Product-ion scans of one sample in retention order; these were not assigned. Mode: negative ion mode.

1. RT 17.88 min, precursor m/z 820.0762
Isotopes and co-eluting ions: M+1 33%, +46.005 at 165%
mz	norm. int.
79.986	0.068
91.086	0.064
215.203	0.332
215.230	0.545
301.706	0.102
389.019	0.063
820.076	1.000

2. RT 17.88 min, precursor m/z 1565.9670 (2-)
mz	norm. int.
215.722	0.613
215.749	1.000
249.869	0.132
301.711	0.127
440.320	0.131
742.915	0.150

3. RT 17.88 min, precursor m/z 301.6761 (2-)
mz	norm. int.
60.654	0.145
66.065	0.083
112.985	0.206
113.365	0.081
217.323	0.526
221.843	0.387
223.840	0.270
240.992	0.108
243.823	0.103
248.867	0.183
250.865	0.126
253.994	0.078
262.882	0.163
263.890	1.000
264.880	0.141
265.888	0.701
265.922	0.097
308.695	0.078

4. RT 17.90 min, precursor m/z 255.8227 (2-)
mz	norm. int.
219.846	1.000

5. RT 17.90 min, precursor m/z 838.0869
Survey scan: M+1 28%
mz	norm. int.
78.958	0.585
152.995	0.625
236.912	0.413
283.265	0.758
284.267	0.422
419.393	0.449
578.089	0.375
597.317	0.411
838.082	1.000

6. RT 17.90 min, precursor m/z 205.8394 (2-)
mz	norm. int.
125.872	1.000
157.863	0.268
160.842	0.297
161.850	0.248
174.860	0.036

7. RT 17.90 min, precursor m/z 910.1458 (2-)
mz	norm. int.
77.433	0.313
95.706	0.407
116.063	0.318
301.708	1.000
568.178	0.384
701.899	0.835
711.912	0.442

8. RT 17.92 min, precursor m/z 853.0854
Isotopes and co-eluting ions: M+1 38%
mz	norm. int.
60.943	0.200
84.095	0.071
104.904	0.062
213.015	0.191
240.230	0.071
425.036	0.123
853.089	1.000

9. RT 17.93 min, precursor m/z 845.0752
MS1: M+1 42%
mz	norm. int.
79.996	0.174
145.893	0.173
218.089	1.000
317.207	0.176
845.073	0.484

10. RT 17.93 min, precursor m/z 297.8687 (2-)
mz	norm. int.
60.928	0.041
112.985	0.042
125.873	0.036
215.039	0.070
215.065	0.241
219.845	0.440
228.904	0.043
242.919	0.045
246.869	0.198
260.885	0.268
261.893	1.000

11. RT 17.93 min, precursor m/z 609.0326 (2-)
mz	norm. int.
50.372	0.039
60.924	0.048
60.927	0.083
70.720	0.047
93.308	0.036
93.846	0.036
96.849	0.043
115.171	0.042
159.245	0.037
169.318	0.040
215.043	0.633
284.303	0.043
301.702	0.101
336.112	0.040
609.033	1.000
626.825	0.052

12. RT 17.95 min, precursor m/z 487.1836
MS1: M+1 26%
mz	norm. int.
56.005	0.068
73.040	0.673
80.874	0.059
85.040	0.125
196.220	0.063
197.061	0.069
219.074	0.235
259.107	1.000
487.184	0.527

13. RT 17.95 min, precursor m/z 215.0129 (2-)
mz	norm. int.
122.893	0.045
125.872	1.000
126.880	0.068
128.995	0.037
153.129	0.034
157.863	0.298
159.042	0.042
166.992	0.055
182.860	0.381
186.899	0.036
194.987	0.137
195.006	0.038
215.014	0.077
218.969	0.082

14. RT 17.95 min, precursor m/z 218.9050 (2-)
mz	norm. int.
61.987	0.269
129.867	0.555
142.898	0.381
143.898	0.195
157.885	0.385
158.894	0.831
159.893	0.257
160.842	1.000
170.987	0.367
174.990	0.971
175.038	0.248
178.992	0.368
184.876	0.253
186.888	0.216
198.981	0.576
199.000	0.440
201.834	0.792
202.887	0.295

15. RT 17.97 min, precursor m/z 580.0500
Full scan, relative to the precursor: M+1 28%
mz	norm. int.
219.084	0.032
323.268	0.007
367.036	0.089
491.046	0.014
559.037	0.017
560.041	0.016
580.050	1.000

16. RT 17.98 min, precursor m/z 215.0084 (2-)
mz	norm. int.
60.589	0.033
116.995	0.037
122.893	0.035
125.872	1.000
126.880	0.047
128.995	0.036
157.863	0.293
159.042	0.035
166.992	0.076
170.870	0.033
182.859	0.362
194.988	0.143
195.005	0.030
219.074	0.098

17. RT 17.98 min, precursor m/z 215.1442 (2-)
mz	norm. int.
122.893	0.043
125.872	1.000
126.880	0.082
157.863	0.292
166.992	0.037
170.870	0.049
182.859	0.215
194.987	0.084

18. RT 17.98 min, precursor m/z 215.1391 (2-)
mz	norm. int.
122.893	0.042
125.872	1.000
126.881	0.086
157.862	0.278
159.042	0.037
166.992	0.056
170.870	0.044
182.859	0.221
194.987	0.089

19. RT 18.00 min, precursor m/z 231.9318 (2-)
mz	norm. int.
84.938	0.270
99.925	1.000
100.933	0.365
115.920	0.625
116.928	0.545
127.869	0.406
129.936	0.312
142.944	0.300
143.952	0.489
144.923	0.281
147.946	0.130
157.931	0.114
159.860	0.119
175.941	0.951
181.897	0.086
186.934	0.483
187.942	0.637
218.923	0.119

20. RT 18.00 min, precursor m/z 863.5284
mz	norm. int.
213.014	0.467
219.276	1.000
310.741	0.258

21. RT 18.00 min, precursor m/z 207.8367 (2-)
mz	norm. int.
125.873	0.495
127.870	1.000
157.863	0.141
159.860	0.247
161.885	0.048
162.839	0.449
163.847	0.415
176.858	0.060
207.838	0.060

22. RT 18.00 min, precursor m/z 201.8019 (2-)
mz	norm. int.
61.987	0.041
141.867	0.153
159.878	0.062
159.893	0.346
164.836	1.000
166.833	0.286
184.876	0.031
201.802	0.760
219.845	0.104

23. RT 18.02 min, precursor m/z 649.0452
mz	norm. int.
60.941	0.026
65.982	0.012
117.933	0.014
120.836	0.013
190.005	0.014
196.871	0.013
213.015	0.035
216.055	0.013
299.841	0.014
347.012	0.022
367.020	0.016
387.024	0.035
435.023	0.206
580.053	0.020
629.037	0.034
649.046	1.000

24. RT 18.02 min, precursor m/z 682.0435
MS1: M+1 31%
mz	norm. int.
60.937	0.046
60.941	0.082
80.032	0.047
80.965	0.037
92.994	0.055
99.931	0.039
143.011	0.187
187.101	0.041
213.014	0.379
229.008	0.086
239.011	0.050
264.073	0.045
453.034	1.000
479.701	0.045
650.051	0.101
682.046	0.487

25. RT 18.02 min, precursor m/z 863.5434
mz	norm. int.
96.016	0.147
128.023	0.167
154.859	0.179
213.015	0.277
215.895	0.759
215.922	1.000
346.022	0.163

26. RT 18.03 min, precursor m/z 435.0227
mz	norm. int.
94.072	0.006
152.995	0.026
218.976	0.028
327.006	0.030
347.012	0.016
350.023	0.006
415.015	0.022
435.023	1.000

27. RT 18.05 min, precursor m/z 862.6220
mz	norm. int.
60.942	0.921
213.015	0.934
702.097	1.000

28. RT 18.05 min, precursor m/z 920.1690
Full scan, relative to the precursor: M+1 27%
mz	norm. int.
218.973	1.000
269.714	0.214
539.938	0.263
920.167	0.261

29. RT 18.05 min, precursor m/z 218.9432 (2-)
mz	norm. int.
60.949	0.369
61.987	0.287
129.867	0.428
132.990	0.208
142.897	0.237
158.893	0.439
159.894	0.256
160.841	1.000
170.988	0.282
174.990	0.681
175.037	0.270
178.992	0.273
184.877	0.201
198.982	0.494
199.000	0.291
201.835	0.657
201.881	0.188
202.886	0.189

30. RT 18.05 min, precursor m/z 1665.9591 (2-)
mz	norm. int.
124.025	0.282
147.384	0.248
173.459	0.268
272.718	0.312
301.712	1.000
317.206	0.282
711.811	0.842
888.206	0.330
1164.178	0.323

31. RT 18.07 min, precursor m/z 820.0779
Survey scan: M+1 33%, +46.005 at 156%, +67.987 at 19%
mz	norm. int.
68.008	0.081
97.030	0.085
179.179	0.077
189.090	0.076
215.200	0.131
215.225	1.000
331.755	0.088
820.078	0.628

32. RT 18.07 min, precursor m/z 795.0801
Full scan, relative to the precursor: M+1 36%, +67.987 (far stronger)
mz	norm. int.
161.910	0.083
215.940	1.000
301.019	0.079
454.945	0.114
455.010	0.091
478.949	0.092
795.077	0.213

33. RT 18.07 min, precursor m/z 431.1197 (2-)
mz	norm. int.
60.645	0.087
80.030	0.064
102.335	0.062
118.481	0.060
152.996	0.185
173.058	0.425
187.098	0.074
199.037	0.639
207.058	0.067
217.561	0.368
217.586	0.133
231.011	0.077
231.075	1.000
234.096	0.059
390.995	0.197
406.355	0.068
411.004	0.218
431.116	0.124

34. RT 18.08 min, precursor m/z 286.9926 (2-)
mz	norm. int.
59.024	0.031
60.644	0.041
65.220	0.022
73.040	0.020
76.496	0.023
82.453	0.022
92.842	0.021
100.894	0.022
104.571	0.025
122.788	0.020
216.989	0.025
217.552	0.136
226.993	0.032
236.996	0.061
247.000	0.046
266.984	0.180
286.993	1.000
301.661	0.038

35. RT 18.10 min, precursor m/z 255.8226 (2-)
mz	norm. int.
219.846	1.000

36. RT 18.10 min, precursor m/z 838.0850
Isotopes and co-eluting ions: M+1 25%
mz	norm. int.
60.941	0.790
110.033	0.304
152.995	0.336
163.985	0.362
271.937	0.291
301.703	1.000
619.238	0.331
637.900	0.320
702.329	0.391
726.267	0.276
838.081	0.926

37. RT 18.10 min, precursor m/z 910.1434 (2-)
mz	norm. int.
64.737	0.448
129.819	0.479
301.709	1.000
615.411	0.550
702.813	0.883
889.998	0.544

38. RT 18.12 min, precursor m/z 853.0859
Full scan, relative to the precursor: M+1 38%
mz	norm. int.
60.942	0.263
213.014	0.194
445.523	0.103
612.246	0.103
701.839	0.200
853.086	1.000

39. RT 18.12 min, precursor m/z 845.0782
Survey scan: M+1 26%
mz	norm. int.
60.943	1.000
78.958	0.434
267.959	0.333
301.702	0.900
367.732	0.338
701.592	0.418
845.076	0.829

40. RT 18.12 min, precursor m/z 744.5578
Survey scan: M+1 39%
mz	norm. int.
57.937	0.093
78.958	0.104
215.748	0.575
255.233	0.539
281.248	1.000
301.703	0.168
318.744	0.101
543.313	0.091

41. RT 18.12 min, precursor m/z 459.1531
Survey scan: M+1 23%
mz	norm. int.
152.094	0.038
218.017	0.174
245.091	1.000
245.119	0.054
272.945	0.039
459.152	0.324

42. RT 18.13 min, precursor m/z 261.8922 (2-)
mz	norm. int.
99.925	0.055
160.842	0.358
184.877	0.043
202.887	0.085
210.892	0.103
218.007	0.111
219.845	1.000
220.852	0.080
223.839	0.433
224.908	0.068
225.799	0.046
225.836	0.053
228.903	0.226
242.919	0.202
243.809	0.048
246.869	0.380
261.893	0.503
279.858	0.088

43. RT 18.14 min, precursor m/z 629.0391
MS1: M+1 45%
mz	norm. int.
199.184	0.013
264.034	0.014
347.014	0.017
349.810	0.015
629.039	1.000

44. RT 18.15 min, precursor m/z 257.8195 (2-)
mz	norm. int.
219.845	0.473
221.842	1.000

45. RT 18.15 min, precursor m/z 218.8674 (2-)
mz	norm. int.
60.588	0.318
61.987	0.580
127.869	0.363
129.866	0.515
142.897	0.292
157.885	0.386
158.893	0.305
160.842	0.640
170.987	0.298
172.883	0.332
174.990	1.000
178.992	0.457
184.876	0.364
190.992	0.390
198.982	0.759
199.000	0.616
201.834	0.680
202.886	0.284

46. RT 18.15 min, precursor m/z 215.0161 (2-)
mz	norm. int.
122.893	0.070
125.872	1.000
126.880	0.053
153.129	0.031
157.862	0.284
166.992	0.066
170.871	0.050
182.859	0.298
186.898	0.056
194.988	0.121
215.014	0.098
219.058	0.065

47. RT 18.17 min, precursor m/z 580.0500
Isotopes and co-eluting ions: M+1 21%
mz	norm. int.
219.083	0.033
270.765	0.007
283.252	0.006
347.030	0.011
367.035	0.082
394.847	0.007
457.967	0.007
467.683	0.006
491.042	0.016
559.036	0.023
560.044	0.020
580.050	1.000

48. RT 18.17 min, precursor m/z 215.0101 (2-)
mz	norm. int.
61.987	0.030
122.893	0.043
125.872	1.000
126.880	0.065
157.862	0.290
166.993	0.078
170.870	0.047
182.859	0.353
194.987	0.111
195.006	0.042
215.014	0.082
219.059	0.045
219.084	0.037

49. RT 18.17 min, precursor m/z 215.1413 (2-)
mz	norm. int.
122.893	0.055
125.872	1.000
126.880	0.051
157.863	0.316
166.992	0.054
170.871	0.048
182.859	0.238
194.988	0.093
219.075	0.059

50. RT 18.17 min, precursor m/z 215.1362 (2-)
mz	norm. int.
122.894	0.038
125.872	1.000
126.880	0.064
157.863	0.302
166.993	0.056
170.871	0.041
182.859	0.200
194.988	0.077

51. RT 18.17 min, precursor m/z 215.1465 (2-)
mz	norm. int.
122.894	0.038
125.872	1.000
126.880	0.080
157.862	0.315
166.993	0.031
170.871	0.030
182.860	0.196
186.898	0.037
194.987	0.086
219.066	0.055

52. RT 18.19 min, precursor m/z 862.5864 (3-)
mz	norm. int.
216.980	1.000
217.006	0.237
301.702	0.234
304.697	0.196
383.860	0.197
483.494	0.176
824.127	0.169
1969.380	0.203
2184.680	0.202

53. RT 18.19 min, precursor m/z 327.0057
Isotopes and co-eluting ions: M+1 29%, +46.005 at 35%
mz	norm. int.
61.887	0.017
63.001	0.018
82.975	0.017
116.927	0.019
165.878	0.019
240.990	0.029
286.991	0.105
305.000	0.018
307.000	0.236
327.005	1.000

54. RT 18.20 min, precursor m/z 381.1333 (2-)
mz	norm. int.
54.183	0.034
60.717	0.075
63.232	0.036
89.361	0.037
96.565	0.037
100.695	0.034
126.880	0.040
154.053	0.094
208.076	0.093
216.352	0.105
216.378	0.231
240.066	0.108
300.993	0.052
340.989	0.129
347.980	0.039
360.998	0.080
381.134	1.000
398.782	0.042

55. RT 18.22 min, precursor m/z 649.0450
mz	norm. int.
60.941	0.022
60.944	0.017
127.958	0.011
158.009	0.011
213.015	0.021
347.014	0.015
362.230	0.011
367.019	0.022
435.023	0.181
580.045	0.018
629.036	0.029
649.046	1.000

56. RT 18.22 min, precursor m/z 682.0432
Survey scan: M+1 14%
mz	norm. int.
60.034	0.043
60.938	0.049
60.941	0.109
92.995	0.076
143.010	0.200
175.049	0.051
183.069	0.046
213.015	0.405
215.856	0.046
229.010	0.047
453.034	1.000
455.156	0.047
650.058	0.084
682.045	0.512

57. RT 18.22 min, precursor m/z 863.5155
mz	norm. int.
122.852	0.110
213.013	0.187
215.903	1.000
215.928	0.121
247.303	0.120
250.820	0.120
739.888	0.105

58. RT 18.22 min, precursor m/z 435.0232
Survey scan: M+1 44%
mz	norm. int.
56.048	0.007
152.995	0.032
217.255	0.046
233.006	0.007
327.009	0.030
347.010	0.019
354.984	0.007
359.411	0.006
395.008	0.013
415.014	0.028
435.023	1.000

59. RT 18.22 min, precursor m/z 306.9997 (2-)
mz	norm. int.
56.758	0.023
57.457	0.028
59.676	0.022
60.501	0.022
60.657	0.047
60.660	0.034
71.218	0.028
74.042	0.025
96.959	0.038
130.983	0.050
158.977	0.029
217.238	0.111
217.265	0.069
237.156	0.024
247.000	0.041
266.987	0.068
286.991	0.242
307.000	1.000

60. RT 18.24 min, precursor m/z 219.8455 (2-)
mz	norm. int.
129.866	0.019
143.898	0.011
158.885	0.008
159.894	0.015
160.841	0.031
184.876	0.013
201.834	0.015
201.882	0.009
202.887	0.017
219.845	1.000

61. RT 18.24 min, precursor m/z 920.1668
mz	norm. int.
96.126	0.326
117.995	0.347
173.804	0.364
230.049	0.431
327.197	0.405
345.317	0.346
490.311	0.408
920.158	1.000

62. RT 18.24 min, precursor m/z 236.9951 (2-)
mz	norm. int.
60.603	0.080
75.356	0.050
92.995	0.061
96.254	0.060
119.407	0.050
162.893	0.070
170.987	0.074
186.998	0.076
197.006	0.055
204.940	0.066
208.984	0.079
216.990	0.505
217.010	0.069
218.519	0.251
236.997	1.000
258.450	0.059

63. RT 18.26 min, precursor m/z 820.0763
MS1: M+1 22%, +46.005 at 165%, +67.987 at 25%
mz	norm. int.
60.943	0.154
110.896	0.058
269.250	0.058
300.023	0.066
301.710	0.133
701.503	0.104
820.076	1.000

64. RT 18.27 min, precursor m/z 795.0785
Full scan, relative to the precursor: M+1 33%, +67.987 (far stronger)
mz	norm. int.
69.991	0.214
174.904	0.212
213.013	0.256
218.954	0.479
218.980	0.876
219.850	0.225
283.263	0.249
795.081	1.000

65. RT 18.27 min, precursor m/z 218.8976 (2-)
mz	norm. int.
60.947	0.253
60.950	0.263
61.987	0.516
127.869	0.335
129.866	0.523
142.898	0.274
158.892	0.532
160.842	0.446
170.987	0.306
172.883	0.412
174.990	1.000
175.037	0.220
178.992	0.403
190.993	0.273
198.982	0.508
198.999	0.362
201.835	0.557
202.887	0.248

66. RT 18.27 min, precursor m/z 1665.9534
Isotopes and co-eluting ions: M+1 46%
mz	norm. int.
115.865	0.427
121.829	0.464
152.927	0.395
155.933	0.448
161.064	0.417
163.344	0.423
301.709	1.000
701.775	0.567
861.610	0.458
986.807	0.461
1081.937	0.507

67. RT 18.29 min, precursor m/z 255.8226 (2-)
mz	norm. int.
219.845	1.000

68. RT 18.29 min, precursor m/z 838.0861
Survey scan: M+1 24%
mz	norm. int.
60.939	1.000
388.107	0.292
702.374	0.589
829.433	0.299
838.082	0.962

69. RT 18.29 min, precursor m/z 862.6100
mz	norm. int.
60.942	0.881
107.897	0.411
147.987	0.409
213.014	0.720
259.860	0.408
364.326	0.377
430.131	0.392
702.315	1.000
810.094	0.445

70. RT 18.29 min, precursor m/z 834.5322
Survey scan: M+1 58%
mz	norm. int.
58.090	0.217
60.938	0.336
60.942	0.395
78.958	0.372
152.995	0.633
200.778	0.184
283.266	1.000
419.260	0.212
702.470	0.256

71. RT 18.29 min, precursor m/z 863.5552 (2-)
mz	norm. int.
60.937	1.000
60.940	0.458
67.120	0.386
73.422	0.420
73.607	0.399
213.014	0.518
379.803	0.427
435.029	0.485
473.546	0.472
702.449	0.595

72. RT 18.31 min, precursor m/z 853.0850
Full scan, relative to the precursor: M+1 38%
mz	norm. int.
60.941	0.182
60.944	0.097
69.015	0.075
111.025	0.079
213.015	0.226
308.692	0.113
317.305	0.082
538.577	0.106
600.659	0.093
702.023	0.155
801.155	0.102
853.089	1.000

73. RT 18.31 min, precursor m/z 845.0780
mz	norm. int.
81.118	0.125
215.915	0.232
215.941	1.000
337.674	0.117
845.074	0.352

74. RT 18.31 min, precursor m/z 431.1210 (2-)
mz	norm. int.
56.458	0.063
60.783	0.104
60.786	0.102
68.445	0.067
78.958	0.089
149.874	0.061
152.995	0.298
160.841	0.070
173.058	0.427
199.037	0.643
215.735	0.765
231.075	1.000
370.995	0.062
390.996	0.138
411.004	0.209
411.344	0.061
431.120	0.139

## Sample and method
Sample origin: Danio rerio
MS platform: Thermo Q Exactive HF-X Orbitrap
Study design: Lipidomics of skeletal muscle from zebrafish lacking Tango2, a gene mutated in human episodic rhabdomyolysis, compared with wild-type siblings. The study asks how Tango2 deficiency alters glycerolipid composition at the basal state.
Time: 4 weeks
Method: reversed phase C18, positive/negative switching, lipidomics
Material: muscle
Genotype: tango2 mutant
This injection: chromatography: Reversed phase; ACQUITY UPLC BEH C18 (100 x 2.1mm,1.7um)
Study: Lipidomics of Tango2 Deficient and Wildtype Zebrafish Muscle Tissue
